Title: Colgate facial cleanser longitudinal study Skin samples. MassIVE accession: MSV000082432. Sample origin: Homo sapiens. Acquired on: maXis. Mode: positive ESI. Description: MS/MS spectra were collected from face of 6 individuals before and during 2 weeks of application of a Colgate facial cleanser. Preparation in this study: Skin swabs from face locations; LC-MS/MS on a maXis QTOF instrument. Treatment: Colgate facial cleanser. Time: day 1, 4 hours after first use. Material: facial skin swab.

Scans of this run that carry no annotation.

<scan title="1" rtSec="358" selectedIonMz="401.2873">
<peak_mz>151.099 163.074 166.050 177.010 296.290 319.284 320.289 399.187 399.327 401.289</peak_mz>
<relInt>14 30 8 7 7 39 13 10 8 100</relInt>
</scan>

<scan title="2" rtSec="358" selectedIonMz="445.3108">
<peak_mz>158.060 173.083 185.099 209.162 409.259 427.371 437.199 443.170 443.207 445.316</peak_mz>
<relInt>6 6 7 6 5 6 7 7 18 100</relInt>
</scan>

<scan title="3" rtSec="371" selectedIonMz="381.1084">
<peak_mz>127.110 166.126 211.150 214.137 235.216 258.124 309.233 321.244 342.216 362.294</peak_mz>
<relInt>64 63 66 74 74 71 74 84 100 72</relInt>
</scan>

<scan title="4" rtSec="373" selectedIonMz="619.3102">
<peak_mz>133.086 173.131 365.130 499.359 500.352 539.997 616.350 617.355 617.395 619.310</peak_mz>
<relInt>6 4 10 11 4 5 5 8 5 100</relInt>
</scan>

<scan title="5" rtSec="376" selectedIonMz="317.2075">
<peak_mz>81.068 109.105 123.116 149.058 151.064 151.092 267.031 288.299 315.259 317.211</peak_mz>
<relInt>10 10 8 18 9 11 8 9 12 100</relInt>
</scan>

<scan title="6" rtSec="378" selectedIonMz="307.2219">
<peak_mz>95.084 137.095 155.102 171.012 186.098 195.121 213.042 270.227 305.205 307.226</peak_mz>
<relInt>14 14 14 15 16 21 19 16 19 100</relInt>
</scan>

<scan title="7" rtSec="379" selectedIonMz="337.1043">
<peak_mz>93.068 97.104 108.068 117.096 149.131 163.118 201.165 283.158 335.218 337.105</peak_mz>
<relInt>12 10 7 8 7 8 9 9 9 100</relInt>
</scan>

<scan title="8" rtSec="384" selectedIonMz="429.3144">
<peak_mz>232.215 297.244 309.279 310.286 324.324 325.328 326.336 387.215 427.388 429.315</peak_mz>
<relInt>5 4 21 4 89 28 5 4 20 100</relInt>
</scan>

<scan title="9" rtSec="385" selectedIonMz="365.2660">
<peak_mz>83.084 107.089 175.144 180.111 195.124 276.190 348.121 363.250 363.308 365.269</peak_mz>
<relInt>9 7 7 8 11 10 8 44 18 100</relInt>
</scan>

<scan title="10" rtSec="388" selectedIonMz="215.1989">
<peak_mz>93.067 95.082 96.088 101.058 153.079 163.150 179.173 188.069 195.184 215.202</peak_mz>
<relInt>9 9 6 20 2 5 10 9 8 100</relInt>
</scan>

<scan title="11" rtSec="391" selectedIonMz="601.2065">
<peak_mz>233.073 253.199 261.113 381.095 421.271 479.147 581.425 599.376 599.442 601.201</peak_mz>
<relInt>3 3 3 15 3 4 3 5 4 100</relInt>
</scan>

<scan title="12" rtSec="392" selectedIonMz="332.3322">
<peak_mz>95.085 109.103 117.080 145.102 149.054 211.120 240.272 263.236 293.221 332.337</peak_mz>
<relInt>8 12 8 11 10 8 31 8 10 100</relInt>
</scan>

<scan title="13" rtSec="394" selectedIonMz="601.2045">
<peak_mz>177.111 233.078 259.175 265.164 381.094 479.168 598.377 598.457 599.365 601.203</peak_mz>
<relInt>3 17 3 3 13 9 3 3 5 100</relInt>
</scan>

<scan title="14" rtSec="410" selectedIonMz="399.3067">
<peak_mz>121.098 293.214 321.247 322.252 329.319 339.261 357.231 397.291 397.362 399.308</peak_mz>
<relInt>3 5 2 2 2 7 2 10 3 100</relInt>
</scan>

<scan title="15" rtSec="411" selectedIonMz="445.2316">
<peak_mz>177.031 195.104 233.098 255.229 259.035 315.099 333.121 389.172 443.334 445.235</peak_mz>
<relInt>4 5 5 4 10 5 5 11 100 90</relInt>
</scan>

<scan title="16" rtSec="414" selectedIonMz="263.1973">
<peak_mz>218.200 223.202 245.218 261.051 261.100 263.201</peak_mz>
<relInt>12 11 14 5 8 100</relInt>
</scan>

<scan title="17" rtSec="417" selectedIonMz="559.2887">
<peak_mz>213.189 283.174 319.229 369.289 439.334 455.354 479.333 543.358 557.345 559.290</peak_mz>
<relInt>2 3 2 2 6 2 2 2 2 100</relInt>
</scan>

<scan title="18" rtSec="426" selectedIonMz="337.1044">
<peak_mz>124.080 131.085 135.082 209.146 213.116 221.226 277.213 319.214 335.259 337.104</peak_mz>
<relInt>4 5 5 4 6 4 4 3 18 100</relInt>
</scan>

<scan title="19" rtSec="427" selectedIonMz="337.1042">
<peak_mz>96.087 151.105 203.133 205.084 261.196 281.185 292.196 335.218 335.256 337.103</peak_mz>
<relInt>7 5 6 9 5 7 6 5 31 100</relInt>
</scan>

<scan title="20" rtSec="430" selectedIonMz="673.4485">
<peak_mz>167.104 273.153 347.254 348.257 373.239 469.343 501.321 671.395 671.464 673.450</peak_mz>
<relInt>3 4 31 4 3 3 3 4 4 100</relInt>
</scan>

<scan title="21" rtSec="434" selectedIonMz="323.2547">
<peak_mz>97.066 135.114 241.164 259.201 277.215 278.215 305.248 307.256 321.240 323.253</peak_mz>
<relInt>4 3 3 3 15 4 7 4 17 100</relInt>
</scan>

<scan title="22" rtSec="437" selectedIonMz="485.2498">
<peak_mz>123.042 142.085 225.218 243.230 261.246 270.146 277.182 483.340 483.378 485.249</peak_mz>
<relInt>13 7 8 15 5 6 5 13 8 100</relInt>
</scan>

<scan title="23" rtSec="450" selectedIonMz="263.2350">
<peak_mz>95.077 97.098 107.082 133.100 137.130 185.126 189.147 227.172 245.222 263.232</peak_mz>
<relInt>13 7 8 10 9 12 8 7 20 100</relInt>
</scan>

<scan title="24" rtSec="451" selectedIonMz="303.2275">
<peak_mz>105.075 107.085 137.123 155.115 159.078 169.118 173.008 277.159 299.301 303.232</peak_mz>
<relInt>17 12 13 10 16 13 7 8 10 100</relInt>
</scan>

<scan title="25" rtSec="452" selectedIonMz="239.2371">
<peak_mz>81.070 83.086 95.085 96.031 97.099 109.100 112.127 123.114 163.067 221.225</peak_mz>
<relInt>43 24 66 28 87 100 21 27 26 23</relInt>
</scan>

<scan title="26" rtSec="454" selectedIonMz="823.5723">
<peak_mz>243.285 353.232 498.382 503.325 819.555 820.535 821.495 821.543 821.621 823.576</peak_mz>
<relInt>2 2 2 2 3 2 3 9 2 100</relInt>
</scan>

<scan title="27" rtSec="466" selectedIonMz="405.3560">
<peak_mz>85.100 89.057 111.115 133.082 171.141 177.106 195.122 196.125 299.313 300.307</peak_mz>
<relInt>11 23 15 41 13 28 100 20 11 12</relInt>
</scan>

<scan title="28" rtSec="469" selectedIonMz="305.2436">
<peak_mz>91.052 147.079 151.106 180.071 187.241 204.843 275.205</peak_mz>
<relInt>78 94 96 100 48 39 74</relInt>
</scan>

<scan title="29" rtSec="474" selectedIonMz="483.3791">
<peak_mz>123.039 123.081 166.080 191.108 243.143 243.234 295.154 480.432 481.363 483.386</peak_mz>
<relInt>10 13 9 9 8 12 9 8 100 98</relInt>
</scan>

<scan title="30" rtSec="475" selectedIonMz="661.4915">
<peak_mz>185.128 269.267 289.177 317.175 337.113 349.224 391.319 600.388 659.444 661.483</peak_mz>
<relInt>2 2 3 3 5 3 3 2 8 100</relInt>
</scan>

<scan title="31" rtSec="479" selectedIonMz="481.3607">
<peak_mz>109.064 223.128 239.151 280.258 311.291 405.355 463.408 464.425 479.277 479.374</peak_mz>
<relInt>24 100 37 23 29 21 37 26 31 66</relInt>
</scan>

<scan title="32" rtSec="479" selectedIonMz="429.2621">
<peak_mz>123.120 133.101 144.035 161.100 271.208 330.062 411.353 413.343 427.296 429.261</peak_mz>
<relInt>9 9 8 11 8 9 8 16 15 100</relInt>
</scan>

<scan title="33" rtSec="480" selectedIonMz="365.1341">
<peak_mz>95.075 97.099 99.115 121.098 151.141 179.175 185.124 363.203 363.289 365.139</peak_mz>
<relInt>6 6 6 6 6 8 10 8 39 100</relInt>
</scan>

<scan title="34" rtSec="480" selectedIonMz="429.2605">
<peak_mz>110.107 121.059 166.165 172.121 251.164 267.227 393.342 394.359 427.312 429.265</peak_mz>
<relInt>18 24 17 19 18 19 17 18 33 100</relInt>
</scan>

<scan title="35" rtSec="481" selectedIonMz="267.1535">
<peak_mz>93.065 109.102 125.127 161.084 225.095 231.168 249.149 249.266 250.265 265.135</peak_mz>
<relInt>45 77 55 53 59 13 100 36 88 58</relInt>
</scan>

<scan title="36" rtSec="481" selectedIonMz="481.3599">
<peak_mz>81.028 95.046 115.110 133.088 311.294 463.404 464.415 479.264 479.339 481.366</peak_mz>
<relInt>11 9 9 9 10 35 16 10 31 100</relInt>
</scan>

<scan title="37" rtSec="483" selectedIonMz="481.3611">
<peak_mz>117.087 209.116 223.126 233.188 315.146 387.261 403.334 463.378 479.330 479.372</peak_mz>
<relInt>71 74 69 100 48 56 52 65 76 67</relInt>
</scan>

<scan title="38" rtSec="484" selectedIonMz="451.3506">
<peak_mz>107.087 135.116 187.145 201.169 213.161 217.195 223.093 414.323 449.321 451.351</peak_mz>
<relInt>18 17 24 26 24 19 18 23 25 100</relInt>
</scan>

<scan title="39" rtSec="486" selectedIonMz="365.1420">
<peak_mz>109.061 124.122 180.071 185.148 187.145 227.212 249.104 264.268 348.246 363.284</peak_mz>
<relInt>19 29 20 30 21 30 19 29 16 100</relInt>
</scan>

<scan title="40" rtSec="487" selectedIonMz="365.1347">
<peak_mz>95.087 105.035 129.090 153.074 173.136 231.053 243.102 347.196 363.284 365.139</peak_mz>
<relInt>10 12 8 9 11 9 30 8 11 100</relInt>
</scan>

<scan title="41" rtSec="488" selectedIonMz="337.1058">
<peak_mz>95.084 125.128 187.145 203.125 229.188 254.072 275.268 335.166 335.219 335.282</peak_mz>
<relInt>61 49 59 63 54 44 50 66 47 100</relInt>
</scan>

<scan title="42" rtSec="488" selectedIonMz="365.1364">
<peak_mz>127.075 135.122 137.055 163.065 189.121 241.223 309.263 347.223 363.323 365.138</peak_mz>
<relInt>11 7 8 9 7 9 6 13 8 100</relInt>
</scan>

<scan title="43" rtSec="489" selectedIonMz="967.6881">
<peak_mz>158.106 224.129 225.144 343.210 430.195 527.392 964.591 964.646 965.671 967.692</peak_mz>
<relInt>5 4 4 4 4 4 7 4 9 100</relInt>
</scan>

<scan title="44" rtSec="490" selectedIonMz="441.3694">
<peak_mz>141.089 156.094 161.126 177.163 189.168 211.162 247.081 287.236 336.299 441.366</peak_mz>
<relInt>13 10 9 11 12 9 14 14 10 100</relInt>
</scan>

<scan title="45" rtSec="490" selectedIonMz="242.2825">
<peak_mz>85.102 161.132 165.080 170.092 183.173 207.141 224.127 242.281</peak_mz>
<relInt>12 8 5 5 7 18 7 100</relInt>
</scan>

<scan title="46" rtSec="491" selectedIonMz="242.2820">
<peak_mz>125.096 159.073 225.087 242.281</peak_mz>
<relInt>11 6 2 100</relInt>
</scan>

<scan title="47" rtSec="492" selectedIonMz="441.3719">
<peak_mz>149.133 188.160 203.176 207.174 247.133 289.221 425.378 439.231 439.334 441.377</peak_mz>
<relInt>38 35 51 33 31 38 41 43 52 100</relInt>
</scan>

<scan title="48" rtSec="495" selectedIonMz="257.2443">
<peak_mz>82.938 89.062 103.075 229.122 229.169 229.218 230.119 230.229 247.227 248.230</peak_mz>
<relInt>3 3 4 4 4 100 5 15 18 3</relInt>
</scan>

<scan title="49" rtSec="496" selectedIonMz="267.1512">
<peak_mz>113.056 123.080 149.137 231.122 237.216 249.144 265.138</peak_mz>
<relInt>100 59 49 44 63 74 54</relInt>
</scan>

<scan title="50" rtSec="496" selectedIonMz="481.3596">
<peak_mz>99.042 141.049 175.112 176.150 181.085 223.138 225.107 251.117 255.232 478.404</peak_mz>
<relInt>68 80 64 77 100 69 73 67 73 86</relInt>
</scan>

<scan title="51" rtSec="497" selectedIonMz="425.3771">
<peak_mz>95.084 125.063 143.064 149.134 163.148 205.191 207.169 244.220 329.295 425.381</peak_mz>
<relInt>23 35 25 26 35 94 23 24 30 100</relInt>
</scan>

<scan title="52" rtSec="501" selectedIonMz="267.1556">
<peak_mz>95.085 98.095 98.982 99.076 249.200 267.159</peak_mz>
<relInt>8 5 10 11 7 100</relInt>
</scan>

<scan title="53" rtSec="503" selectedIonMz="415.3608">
<peak_mz>95.088 106.075 107.089 171.109 175.110 177.172 181.122 189.119 413.310 415.359</peak_mz>
<relInt>11 9 9 12 18 11 10 9 12 100</relInt>
</scan>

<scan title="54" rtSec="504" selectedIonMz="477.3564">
<peak_mz>102.017 123.120 166.121 175.138 239.195 293.198 419.252 475.335 475.379 477.357</peak_mz>
<relInt>12 15 12 13 13 12 11 22 19 100</relInt>
</scan>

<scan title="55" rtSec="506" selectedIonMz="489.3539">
<peak_mz>89.063 229.195 233.114 235.098 237.176 343.305 361.192 469.394 487.375 489.350</peak_mz>
<relInt>16 18 86 14 15 15 29 15 20 100</relInt>
</scan>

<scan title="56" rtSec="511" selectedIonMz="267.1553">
<peak_mz>97.060 161.129 249.147 251.200</peak_mz>
<relInt>38 23 100 40</relInt>
</scan>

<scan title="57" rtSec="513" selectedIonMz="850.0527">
<peak_mz>87.046 299.247 452.928 655.968 675.985 694.002 808.000 809.003 846.647 850.061</peak_mz>
<relInt>10 8 12 8 11 9 100 20 13 23</relInt>
</scan>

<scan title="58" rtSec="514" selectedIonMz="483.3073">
<peak_mz>109.103 181.123 223.209 243.158 250.244 267.213 309.276 481.334 481.405 483.307</peak_mz>
<relInt>8 10 9 9 7 10 7 13 9 100</relInt>
</scan>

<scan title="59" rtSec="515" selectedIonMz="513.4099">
<peak_mz>99.045 150.128 169.084 179.109 205.141 209.123 227.132 511.299 511.393 513.416</peak_mz>
<relInt>4 4 6 4 5 9 5 7 9 100</relInt>
</scan>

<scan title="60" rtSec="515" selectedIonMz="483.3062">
<peak_mz>109.063 179.144 267.114 295.149 417.342 480.208 480.411 481.361 481.400 483.312</peak_mz>
<relInt>9 8 6 5 5 5 6 9 16 100</relInt>
</scan>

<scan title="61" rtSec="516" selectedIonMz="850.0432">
<peak_mz>233.183 299.931 317.933 563.961 675.971 807.999 808.978 846.556 847.605 850.047</peak_mz>
<relInt>16 17 16 16 16 100 19 17 23 31</relInt>
</scan>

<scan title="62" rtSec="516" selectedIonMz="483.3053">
<peak_mz>121.101 149.093 177.179 195.175 227.159 229.139 243.162 481.361 481.416 483.307</peak_mz>
<relInt>8 6 6 6 7 9 6 6 6 100</relInt>
</scan>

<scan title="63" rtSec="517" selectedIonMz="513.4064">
<peak_mz>99.045 114.085 139.110 144.931 209.097 250.115 303.195 493.377 511.400 513.409</peak_mz>
<relInt>8 7 6 7 7 10 6 7 17 100</relInt>
</scan>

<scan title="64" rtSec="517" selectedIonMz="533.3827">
<peak_mz>93.073 181.086 249.118 280.267 296.256 300.263 407.309 516.475 531.352 531.401</peak_mz>
<relInt>35 30 33 100 59 30 40 31 39 78</relInt>
</scan>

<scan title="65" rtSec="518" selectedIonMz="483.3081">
<peak_mz>93.070 123.080 137.098 335.182 419.344 448.483 462.400 466.338 481.372 483.306</peak_mz>
<relInt>10 12 9 11 8 9 8 8 9 100</relInt>
</scan>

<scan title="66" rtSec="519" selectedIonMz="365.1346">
<peak_mz>91.056 93.067 171.143 224.077 303.310 305.200 322.311 326.339 363.237 363.271</peak_mz>
<relInt>76 70 54 55 53 48 34 51 100 42</relInt>
</scan>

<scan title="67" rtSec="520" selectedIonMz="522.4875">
<peak_mz>83.018 163.141 170.087 251.237 270.242 280.261 284.260 298.279 309.244 520.377</peak_mz>
<relInt>72 61 66 65 61 75 86 93 100 58</relInt>
</scan>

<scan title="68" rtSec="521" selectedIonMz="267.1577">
<peak_mz>179.104 191.105 209.117 222.056 226.109 265.149</peak_mz>
<relInt>63 49 100 31 35 52</relInt>
</scan>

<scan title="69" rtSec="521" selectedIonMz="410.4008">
<peak_mz>169.114 173.136 189.128 217.197 245.037 257.043 366.047 393.356 408.284 410.402</peak_mz>
<relInt>13 14 13 13 17 15 15 12 17 100</relInt>
</scan>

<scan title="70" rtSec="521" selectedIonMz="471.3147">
<peak_mz>95.081 123.080 144.090 155.108 157.082 219.137 240.240 243.162 453.810 469.404</peak_mz>
<relInt>65 73 100 65 65 85 80 64 81 84</relInt>
</scan>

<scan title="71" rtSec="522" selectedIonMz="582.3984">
<peak_mz>115.113 117.091 173.156 231.193 233.170 239.077 272.197 361.260 571.395 582.399</peak_mz>
<relInt>28 9 41 20 11 10 13 9 10 100</relInt>
</scan>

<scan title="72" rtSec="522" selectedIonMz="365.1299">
<peak_mz>123.120 167.028 207.090 237.144 243.094 251.032 289.172 321.306 363.175 365.129</peak_mz>
<relInt>10 9 7 7 10 6 8 7 9 100</relInt>
</scan>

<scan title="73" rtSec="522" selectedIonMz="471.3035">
<peak_mz>95.080 109.108 119.086 171.122 175.090 369.175 406.322 455.391 469.238 471.310</peak_mz>
<relInt>10 8 7 7 9 9 9 7 7 100</relInt>
</scan>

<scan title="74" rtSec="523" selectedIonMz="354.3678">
<peak_mz>191.143 254.141 261.194 284.285 310.083 337.332 337.359 352.272 352.330 354.365</peak_mz>
<relInt>6 5 5 21 5 4 7 7 5 100</relInt>
</scan>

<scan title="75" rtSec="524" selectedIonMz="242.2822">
<peak_mz>106.952 153.087 200.212 201.096 211.130 225.153 242.280</peak_mz>
<relInt>19 18 18 6 9 11 100</relInt>
</scan>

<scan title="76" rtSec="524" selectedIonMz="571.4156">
<peak_mz>81.031 115.109 117.089 173.151 175.132 214.153 231.195 233.174 317.172 349.258</peak_mz>
<relInt>20 53 27 100 27 19 21 25 39 19</relInt>
</scan>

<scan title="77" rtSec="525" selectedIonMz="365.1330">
<peak_mz>109.100 199.141 219.138 223.135 301.177 363.245 363.331</peak_mz>
<relInt>100 82 57 58 89 64 18</relInt>
</scan>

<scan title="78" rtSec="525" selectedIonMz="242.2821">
<peak_mz>95.045 101.058 183.093 205.116 222.159 225.145 240.228 242.280</peak_mz>
<relInt>27 18 14 19 18 11 16 100</relInt>
</scan>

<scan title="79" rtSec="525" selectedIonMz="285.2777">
<peak_mz>83.085 101.057 179.132 243.228 243.797 257.241 259.247 267.187 269.250 277.275</peak_mz>
<relInt>22 27 22 25 22 100 22 25 27 29</relInt>
</scan>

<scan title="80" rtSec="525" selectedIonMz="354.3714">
<peak_mz>95.080 172.170 213.136 240.261 273.266 279.160 292.217 307.308 336.143 354.367</peak_mz>
<relInt>12 15 17 13 14 19 18 17 13 100</relInt>
</scan>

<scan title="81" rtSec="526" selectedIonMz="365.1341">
<peak_mz>95.085 111.113 125.093 148.088 149.016 195.196 251.041 284.296 346.202 365.138</peak_mz>
<relInt>16 14 16 12 16 16 15 21 13 100</relInt>
</scan>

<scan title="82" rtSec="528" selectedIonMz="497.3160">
<peak_mz>99.047 125.057 137.102 242.275 243.160 253.163 279.117 293.246 495.405 497.322</peak_mz>
<relInt>10 8 11 8 14 9 8 9 11 100</relInt>
</scan>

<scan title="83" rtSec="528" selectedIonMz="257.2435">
<peak_mz>163.144 201.176 237.228 255.106 257.245</peak_mz>
<relInt>12 9 15 8 100</relInt>
</scan>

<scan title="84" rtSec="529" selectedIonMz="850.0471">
<peak_mz>319.925 359.948 451.953 563.969 583.992 675.985 808.003 809.006 810.008 850.051</peak_mz>
<relInt>3 5 6 8 5 11 100 21 4 36</relInt>
</scan>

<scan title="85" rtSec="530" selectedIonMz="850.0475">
<peak_mz>115.076 233.172 299.924 431.947 543.966 563.966 675.980 808.001 809.007 850.046</peak_mz>
<relInt>3 2 2 4 3 4 12 100 21 39</relInt>
</scan>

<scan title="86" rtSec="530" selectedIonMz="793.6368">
<peak_mz>117.090 145.123 146.128 175.133 217.181 233.173 289.243 290.238 291.216 433.350</peak_mz>
<relInt>15 100 7 5 7 4 25 5 5 5</relInt>
</scan>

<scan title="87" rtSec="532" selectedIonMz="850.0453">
<peak_mz>233.172 245.942 451.951 563.954 655.979 675.975 695.985 807.998 809.003 850.049</peak_mz>
<relInt>4 4 6 5 4 11 4 100 20 46</relInt>
</scan>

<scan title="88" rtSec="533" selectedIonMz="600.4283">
<peak_mz>101.095 115.111 117.090 173.153 175.133 214.157 231.195 233.175 289.237 349.258</peak_mz>
<relInt>18 71 44 100 38 19 30 43 14 13</relInt>
</scan>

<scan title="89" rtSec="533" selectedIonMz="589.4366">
<peak_mz>115.075 115.110 117.089 173.152 174.156 175.131 231.195 233.174 291.216 349.257</peak_mz>
<relInt>15 72 100 97 20 93 11 54 30 11</relInt>
</scan>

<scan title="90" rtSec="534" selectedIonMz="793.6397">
<peak_mz>117.093 145.121 146.126 175.132 233.174 234.179 289.237 291.215 349.257 465.345</peak_mz>
<relInt>69 100 24 85 35 17 29 15 14 16</relInt>
</scan>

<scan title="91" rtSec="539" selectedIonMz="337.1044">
<peak_mz>95.088 149.095 153.124 159.122 203.123 209.196 274.261 321.255 321.306 337.103</peak_mz>
<relInt>33 18 13 23 16 13 17 31 13 100</relInt>
</scan>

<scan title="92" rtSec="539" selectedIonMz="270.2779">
<peak_mz>90.055 113.060 115.077 121.105 167.181 170.124 207.169 223.141 223.207 270.282</peak_mz>
<relInt>19 20 31 26 26 23 20 22 21 100</relInt>
</scan>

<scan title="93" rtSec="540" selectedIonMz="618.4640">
<peak_mz>115.111 116.114 117.090 173.153 174.158 175.132 231.191 233.174 291.217 349.262</peak_mz>
<relInt>73 9 100 93 10 86 11 49 22 13</relInt>
</scan>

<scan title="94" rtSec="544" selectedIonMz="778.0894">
<peak_mz>87.041 117.089 118.095 203.129 233.168 261.166 269.249 694.002 736.041 778.090</peak_mz>
<relInt>26 47 23 70 36 22 22 100 60 38</relInt>
</scan>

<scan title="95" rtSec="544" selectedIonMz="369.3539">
<peak_mz>95.043 95.085 97.064 175.151 201.166 211.088 215.124 239.195 367.334 369.358</peak_mz>
<relInt>20 37 20 18 18 19 17 21 19 100</relInt>
</scan>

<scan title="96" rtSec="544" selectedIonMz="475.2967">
<peak_mz>114.066 251.052 252.052 307.111 363.165 364.169 419.235 420.238 473.278 475.303</peak_mz>
<relInt>9 42 10 46 53 10 100 18 11 73</relInt>
</scan>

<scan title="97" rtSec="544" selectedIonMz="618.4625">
<peak_mz>101.097 115.074 115.111 117.091 173.154 175.134 231.197 233.175 291.217 349.260</peak_mz>
<relInt>16 11 80 84 100 71 14 51 23 14</relInt>
</scan>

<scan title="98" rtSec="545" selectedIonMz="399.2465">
<peak_mz>95.085 119.082 188.164 199.072 249.159 253.094 299.162 300.162 300.189 353.199</peak_mz>
<relInt>19 21 22 36 32 22 100 15 17 16</relInt>
</scan>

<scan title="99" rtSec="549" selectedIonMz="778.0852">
<peak_mz>115.077 232.200 233.171 317.931 561.976 663.444 693.994 694.988 736.041 778.085</peak_mz>
<relInt>24 29 35 21 26 22 100 28 79 86</relInt>
</scan>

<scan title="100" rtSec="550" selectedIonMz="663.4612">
<peak_mz>175.130 297.280 327.079 383.140 439.203 495.263 551.326 607.390 608.384 663.452</peak_mz>
<relInt>29 31 22 24 32 57 39 29 28 100</relInt>
</scan>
